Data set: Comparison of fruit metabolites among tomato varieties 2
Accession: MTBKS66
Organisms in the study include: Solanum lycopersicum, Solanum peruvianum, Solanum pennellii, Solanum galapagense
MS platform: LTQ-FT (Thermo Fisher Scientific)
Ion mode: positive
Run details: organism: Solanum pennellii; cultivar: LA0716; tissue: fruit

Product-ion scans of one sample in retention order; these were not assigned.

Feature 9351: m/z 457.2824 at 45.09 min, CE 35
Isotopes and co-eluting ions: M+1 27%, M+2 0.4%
197.0635	70
215.1123	6
263.2325	3
281.1090	6
285.0991	62
350.4020	2
351.0572	9
369.1475	100

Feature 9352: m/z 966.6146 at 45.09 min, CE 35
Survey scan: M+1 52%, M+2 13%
405.1431	6
521.3744	8
523.5024	3
592.4966	5
672.6792	8
683.4209	49
684.3975	69
685.4174	100
686.4404	30
749.4861	5
804.9103	5
832.5752	4
852.6403	30
853.3792	4

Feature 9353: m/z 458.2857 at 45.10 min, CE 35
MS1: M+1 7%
197.0473	39
198.0269	30
215.0081	3
215.9378	3
264.0555	3
281.0381	4
282.2066	5
285.1707	32
286.0979	41
350.9102	7
351.8806	8
356.1468	3
369.1413	24
370.1505	100

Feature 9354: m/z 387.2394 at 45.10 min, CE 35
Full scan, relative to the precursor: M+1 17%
127.0252	19
137.0824	5
155.0759	6
197.0868	11
215.1219	67
281.0565	6
299.2049	100
369.1330	82

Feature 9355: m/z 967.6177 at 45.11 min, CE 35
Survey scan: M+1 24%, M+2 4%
491.3686	37
592.1337	26
593.2435	75
595.6531	32
623.6624	69
684.2272	75
685.3222	38
686.3632	76
694.6798	25
774.9503	28
805.0490	40
880.9634	25
883.6550	100
949.7322	31

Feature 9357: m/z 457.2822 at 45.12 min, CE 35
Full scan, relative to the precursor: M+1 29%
131.1191	3
155.1948	3
183.1208	2
196.9794	74
215.1080	7
266.8444	4
281.0062	7
285.1577	67
350.3746	2
351.0480	9
355.3185	4
369.1356	100

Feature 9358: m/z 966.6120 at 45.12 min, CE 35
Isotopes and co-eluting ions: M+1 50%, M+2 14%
337.4034	5
486.4803	6
521.7666	5
522.4528	10
583.8723	5
683.4431	39
684.3609	85
685.3437	100
686.3709	31
728.2464	18
740.4418	8
803.0869	5
803.9250	12
862.5232	10

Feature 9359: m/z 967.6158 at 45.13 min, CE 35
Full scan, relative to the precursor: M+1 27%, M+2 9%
479.3781	16
493.3134	28
521.3936	19
525.5959	60
592.6250	17
642.2711	18
684.3288	36
685.3824	100
686.6537	72
687.5519	77
710.0935	18
805.7578	24
852.9996	16
881.5419	88

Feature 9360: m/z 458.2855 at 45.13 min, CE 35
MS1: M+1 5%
155.0602	5
197.0818	56
198.0495	35
215.9481	4
285.0743	18
286.2027	49
317.2233	10
351.8495	9
356.2219	11
369.0491	27
370.1484	100
374.3840	4
440.3399	14
441.1427	4

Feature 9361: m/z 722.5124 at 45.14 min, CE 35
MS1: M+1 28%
235.1044	2
247.2224	3
265.2028	3
291.2679	12
335.1376	5
353.1242	2
397.0027	2
441.2294	3
579.1810	5
617.2272	3
661.2455	4
705.1611	100

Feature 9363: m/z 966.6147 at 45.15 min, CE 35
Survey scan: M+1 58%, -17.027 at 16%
343.1029	7
431.2584	14
522.4800	7
543.0602	10
683.6192	24
684.5287	100
685.5774	62
686.4803	61
749.4849	15
794.2803	6
804.7148	20
865.7473	11
880.8732	11
949.9471	23

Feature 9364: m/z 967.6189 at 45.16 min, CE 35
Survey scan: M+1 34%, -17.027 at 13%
551.5179	14
638.7776	18
683.5314	100
684.4405	58
685.1901	44
686.3314	47
687.4953	2
727.3036	20
805.5792	24
806.8196	12
925.6274	12
949.0253	20
949.6826	26
952.5239	6

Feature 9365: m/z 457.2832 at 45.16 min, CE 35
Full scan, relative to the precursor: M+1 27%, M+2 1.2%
183.1441	6
197.0179	51
215.1922	5
266.9440	4
281.0429	9
285.1306	60
350.8363	7
355.1397	3
369.1466	100
383.0649	3

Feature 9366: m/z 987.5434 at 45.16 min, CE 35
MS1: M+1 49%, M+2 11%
478.7173	56
496.3925	100
507.2760	25
618.4003	13
731.4439	26
912.6431	11
969.4080	25

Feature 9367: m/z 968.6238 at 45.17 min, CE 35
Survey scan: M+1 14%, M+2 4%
438.1934	28
492.2383	94
493.5265	65
494.4943	100
512.4865	72
639.4777	38
685.4748	66
686.4424	41
687.4937	84
800.1700	43
805.7973	30
832.8637	74
865.4576	28
950.3166	30

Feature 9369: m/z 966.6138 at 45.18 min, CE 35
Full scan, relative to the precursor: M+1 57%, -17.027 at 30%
420.9188	10
523.7052	11
635.9437	36
683.5797	63
684.7016	100
685.3654	44
686.3018	97
880.6911	7

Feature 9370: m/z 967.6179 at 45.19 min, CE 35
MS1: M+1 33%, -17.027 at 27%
472.0783	19
520.7443	10
630.6591	35
685.0933	75
686.5101	100
687.6436	48
697.0668	37
804.9413	63
844.4270	30
950.6726	23

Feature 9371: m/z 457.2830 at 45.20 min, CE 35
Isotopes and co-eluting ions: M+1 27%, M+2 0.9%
183.0569	2
196.9863	34
215.1758	4
281.2508	5
285.1811	58
299.1272	3
350.8987	6
355.2768	5
369.1823	100

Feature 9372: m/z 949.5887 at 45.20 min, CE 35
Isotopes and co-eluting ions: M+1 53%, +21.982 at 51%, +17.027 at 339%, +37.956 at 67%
377.0413	24
482.4557	64
629.5429	53
667.3025	66
669.5044	100
723.5770	86
738.0209	41
833.4262	62
932.0256	29

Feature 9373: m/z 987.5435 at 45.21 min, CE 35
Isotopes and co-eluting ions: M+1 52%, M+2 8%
413.3630	9
418.9689	4
599.5137	8
731.0637	10
731.6907	15
830.7281	100
968.9817	4

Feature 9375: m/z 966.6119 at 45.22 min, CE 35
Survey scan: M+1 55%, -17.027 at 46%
521.1552	12
522.2166	8
677.1876	11
683.6208	15
685.2628	100
686.6193	35
706.4821	60
710.4913	18
728.6409	35
804.2154	17
852.7938	13

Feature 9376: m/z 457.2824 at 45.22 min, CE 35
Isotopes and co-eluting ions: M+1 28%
131.0754	2
155.1049	4
183.0542	2
196.9435	41
281.1587	8
285.2026	49
299.2534	5
312.2736	3
350.3734	3
355.6579	3
369.1532	100

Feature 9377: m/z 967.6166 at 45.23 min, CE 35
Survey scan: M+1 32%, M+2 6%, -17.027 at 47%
521.4026	50
684.4142	63
686.5500	65
687.5951	86
694.2823	71
805.5435	96
947.0710	100
950.4336	59

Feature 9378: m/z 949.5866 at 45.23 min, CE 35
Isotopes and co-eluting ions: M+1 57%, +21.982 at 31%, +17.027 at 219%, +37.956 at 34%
343.3290	41
696.4152	52
921.3468	100
931.7187	20

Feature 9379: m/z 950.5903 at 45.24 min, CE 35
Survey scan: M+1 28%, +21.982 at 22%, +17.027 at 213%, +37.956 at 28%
599.3896	37
742.3135	100

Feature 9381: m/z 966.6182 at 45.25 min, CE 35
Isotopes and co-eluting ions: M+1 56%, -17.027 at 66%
497.5303	21
510.2875	15
524.4138	20
535.2596	4
683.4081	31
684.2744	47
685.4577	100
686.3654	34
787.1764	4
804.8154	21
863.8300	16

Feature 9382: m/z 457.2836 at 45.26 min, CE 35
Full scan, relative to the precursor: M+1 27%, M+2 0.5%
137.1780	3
155.1998	2
197.1465	29
215.1130	5
281.1634	10
285.1142	72
299.2318	2
302.7858	2
350.9551	7
369.1759	100

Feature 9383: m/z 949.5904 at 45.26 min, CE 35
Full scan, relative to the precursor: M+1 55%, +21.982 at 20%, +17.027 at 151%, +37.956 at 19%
333.9491	68
584.4082	47
660.3956	88
730.6507	100
755.5632	65

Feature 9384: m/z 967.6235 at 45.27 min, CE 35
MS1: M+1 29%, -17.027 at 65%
685.3549	62
686.3305	100
687.3812	11
705.6656	14
741.6479	15
812.8768	34
881.5104	52

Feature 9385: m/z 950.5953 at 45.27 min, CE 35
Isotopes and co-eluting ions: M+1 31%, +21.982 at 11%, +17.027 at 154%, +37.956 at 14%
575.4081	82
777.9645	100
932.9038	60
